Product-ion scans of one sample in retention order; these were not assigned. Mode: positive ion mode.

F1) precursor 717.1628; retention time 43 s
146.0647	18
185.0408	16
219.0289	6
330.0996	100
331.1028	14
332.0939	4

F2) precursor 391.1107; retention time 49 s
182.0611	5
213.0250	22
214.0300	6
229.0558	26
391.1101	100

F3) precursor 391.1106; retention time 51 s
213.0305	9
214.0312	5
229.0558	21
391.1122	100

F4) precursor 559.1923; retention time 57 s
146.0595	10
159.0920	3
163.0391	2
188.0707	100
189.0737	12
205.0969	29
206.1000	4

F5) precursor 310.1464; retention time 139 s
86.9923	9
100.0228	23
104.9988	10
146.0268	100
147.0287	9
310.1472	73

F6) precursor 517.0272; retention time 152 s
130.0649	11
132.0798	9
134.9969	6
158.0715	9
160.0753	100
161.0780	14
185.0364	7
192.9865	6
237.0255	7
243.0508	9
252.0546	7
259.0537	15
261.0563	21
276.0524	13
279.0695	8
285.0558	7
293.0266	9
294.0684	9
301.0478	26
303.0624	19
319.0603	49
335.0364	6
337.0714	39
338.0737	8
353.0476	13
372.9825	14
391.0018	9
421.1030	53

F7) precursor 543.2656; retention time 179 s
114.1041	5
131.1283	4
177.0550	37
178.0553	5
251.0904	42
364.1803	6
365.1850	4
543.2675	100

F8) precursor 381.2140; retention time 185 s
114.0999	4
117.0305	3
131.1279	3
145.0282	20
147.0500	2
149.0597	5
177.0539	100
178.0576	11
203.0702	2
207.0666	2
217.0460	3
219.0655	8
251.0918	30
252.0955	4
322.1713	3
381.2113	20

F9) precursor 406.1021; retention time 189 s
91.0537	2
98.9743	3
116.9857	3
119.0494	8
143.0019	2
147.0444	17
161.0110	3
164.0481	2
175.0385	48
176.0388	5
179.0685	3
185.0420	8
192.0428	6
201.0061	4
207.0654	100
208.0696	9
219.0175	10
223.0265	2
225.0750	14
226.0788	2
237.0282	21
238.0322	2
247.0570	6
255.0393	4
299.0457	7
317.0560	17
385.0774	3

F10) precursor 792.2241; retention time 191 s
185.0419	14
207.0655	11
207.1391	4
208.0688	2
225.0760	12
225.1481	2
247.0577	8
409.1106	100
409.1832	49
410.1134	13
410.1853	8

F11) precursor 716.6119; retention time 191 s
185.0401	6
247.0579	5
328.0784	28
329.0835	7
409.1125	43
409.1833	100
410.1180	8
410.1877	17
411.1960	4
425.1485	3
443.0830	2

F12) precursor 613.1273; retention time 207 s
85.0287	2
109.0261	3
127.0383	10
145.0509	6
147.0291	2
159.0285	9
162.0369	100
163.0400	11
164.0330	4
204.0435	5
231.0494	4
410.0912	15
411.0893	3

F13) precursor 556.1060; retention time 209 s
85.0278	2
105.0185	3
109.0281	5
127.0386	11
145.0497	8
147.0251	3
159.0279	8
162.0370	100
163.0395	11
164.0322	6
231.0504	5
410.0915	8
411.0974	2

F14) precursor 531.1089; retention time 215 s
127.0399	8
145.0475	9
149.0601	11
159.0284	6
162.0372	100
163.0384	9
164.0339	5
175.0379	4
207.0654	8
231.0533	7
336.1841	6
410.0921	6

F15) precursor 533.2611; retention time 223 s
114.1030	4
131.1290	5
147.0436	6
157.1073	4
175.0390	26
176.0404	3
179.0679	2
205.0489	12
206.0567	3
207.0654	100
208.0683	14
222.0778	2
276.1234	4
278.1400	2
290.1501	2
318.1448	14
319.1452	4
321.1536	2
335.1704	3
336.1787	10
337.1035	2
337.1837	5
533.2614	69

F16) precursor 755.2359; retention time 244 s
175.0425	8
193.0493	7
207.0645	100
208.0643	14
351.1052	7
369.1151	13
753.2397	4

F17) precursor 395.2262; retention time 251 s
91.0546	15
98.9755	14
116.9851	8
118.0391	5
119.0488	34
147.0426	38
148.0469	8
158.9951	8
161.0117	5
170.9968	8
175.0388	87
176.0453	9
177.0062	12
179.0681	10
185.0154	11
189.0073	7
194.9963	9
201.0085	20
203.0206	16
207.0647	100
208.0685	17
219.0169	43
237.0279	61
255.0392	12
261.0311	8
279.0382	35
280.0427	5
321.0468	7

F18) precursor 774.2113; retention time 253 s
127.0391	2
175.0383	6
207.0650	100
208.0680	12
225.0760	9
229.0479	2
329.0845	2
351.1080	13
352.1118	3
363.0611	5
369.1180	15
370.1216	3
485.0967	5
511.1127	3
531.1713	3
553.1534	72
554.1556	11
555.1578	2
569.1165	7
587.1279	4

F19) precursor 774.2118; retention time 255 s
127.0392	3
145.0546	2
175.0381	5
177.0538	4
207.0647	95
208.0686	7
225.0759	9
229.0470	3
291.0848	2
329.0847	4
331.0992	4
351.1084	17
352.1099	4
369.1161	25
370.1216	5
531.1681	3
553.1530	100
554.1575	18
555.1629	5

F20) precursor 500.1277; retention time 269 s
116.9868	4
119.0491	8
127.0393	4
145.0322	6
147.0440	25
175.0388	51
176.0422	9
177.0532	23
189.0076	3
207.0648	100
208.0700	15
219.0265	3
237.0292	4
263.0229	4
281.0342	10
299.0445	8
300.0554	4
313.0574	6
317.0538	39
318.0670	4
323.0438	5
359.0659	6
367.0685	9
407.0668	7
425.0741	26
426.0791	8
443.0900	10
444.0864	4

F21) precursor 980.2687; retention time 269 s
127.0395	3
175.0375	3
207.0650	100
208.0684	11
225.0750	6
291.0867	2
351.1073	25
352.1114	4
369.1176	53
370.1219	10
425.0760	5
443.0870	2
537.1614	2
631.1328	5
649.1447	2
691.1541	2
737.2256	3
759.2103	51
760.2116	13
761.2193	3
775.1761	5
776.1747	2

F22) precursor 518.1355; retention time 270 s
147.0429	10
148.0495	3
157.0383	3
175.0385	53
176.0391	3
201.0098	3
207.0653	100
208.0687	9
219.0159	4
263.0202	3
281.0318	5
299.0025	3
299.0430	10
317.0551	18
337.1030	4
341.0519	3
355.0689	5
356.0713	3
359.0660	3
367.0699	3
369.1248	3
377.0520	4
383.0670	5
407.0638	9
425.0755	28
426.0811	3
427.0792	3
443.0890	11

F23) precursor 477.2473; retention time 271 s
459.2363	2
477.2450	100

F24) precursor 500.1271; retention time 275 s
119.0503	12
145.0276	5
146.0569	6
147.0433	26
175.0391	67
176.0410	6
177.0542	7
179.0713	5
207.0650	100
208.0681	16
219.0152	4
263.0272	8
277.0417	5
281.0355	15
295.0492	6
299.0475	16
305.0326	5
313.0601	7
317.0546	12
323.0449	8
335.0484	5
355.0687	5
359.0610	5
365.0523	6
407.0626	12
425.0774	16
443.0832	6
485.0958	5

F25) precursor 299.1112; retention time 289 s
117.0692	4
119.0840	5
145.1021	5
155.0854	8
173.0612	8
182.0906	4
216.1025	100
217.1091	4
225.1279	4
253.1227	4
270.1492	47

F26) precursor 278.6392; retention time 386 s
86.0972	14
104.1063	12
110.9744	6
112.9906	7
118.9201	8
125.0001	71
128.9871	10
131.0020	7
136.9302	16
139.0322	14
146.9944	6
149.0139	5
154.9419	12
161.0121	6
162.9457	11
163.0166	5
166.0624	7
172.9514	16
180.9562	14
181.0262	9
184.0734	100
185.0753	6
190.9631	9
198.9686	23
216.9792	17
240.1010	38
245.1091	5
258.0440	7

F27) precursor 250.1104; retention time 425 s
79.0563	5
81.0708	7
93.0648	5
118.9203	43
119.0813	4
133.0652	9
136.9305	96
154.9414	99
164.9620	12
172.9525	74
182.9741	21
190.9625	100
200.9842	33
210.9685	6
218.9937	51
228.9801	6
246.9872	7

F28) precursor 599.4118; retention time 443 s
133.0990	8
137.0940	8
147.0804	5
151.0770	11
163.1128	8
165.0911	42
166.0970	9
171.1177	6
181.1211	7
183.1151	6
185.1336	9
203.1430	15
207.1364	11
211.1476	8
221.1535	100
222.1526	6
247.1680	10
248.1689	6
286.1894	9
287.2023	18
365.2447	9
391.2621	6
419.2992	10
427.2840	9
507.3512	12
508.3487	8
519.3445	9
599.4127	44

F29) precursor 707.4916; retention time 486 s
247.2029	5
291.2305	6
523.4378	5
707.4915	100

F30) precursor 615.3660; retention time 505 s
81.0695	5
95.0861	4
107.0847	3
109.1014	20
110.1059	6
119.0847	3
121.1025	7
133.1007	3
135.1150	5
137.0959	3
155.0090	4
155.1061	18
159.1145	3
161.1348	3
173.1158	12
181.1235	3
183.0423	5
201.0526	4
229.1424	8
230.1434	3
261.2205	10
335.2556	8
489.3582	100
490.3620	36
491.3662	4
493.3864	4
517.3886	8
518.3920	3

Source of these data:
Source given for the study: food metagenome
Mass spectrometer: maXis
Method: dilution 1x
Material: napa cabbage
Study: GFOP - subsets - Qemistree
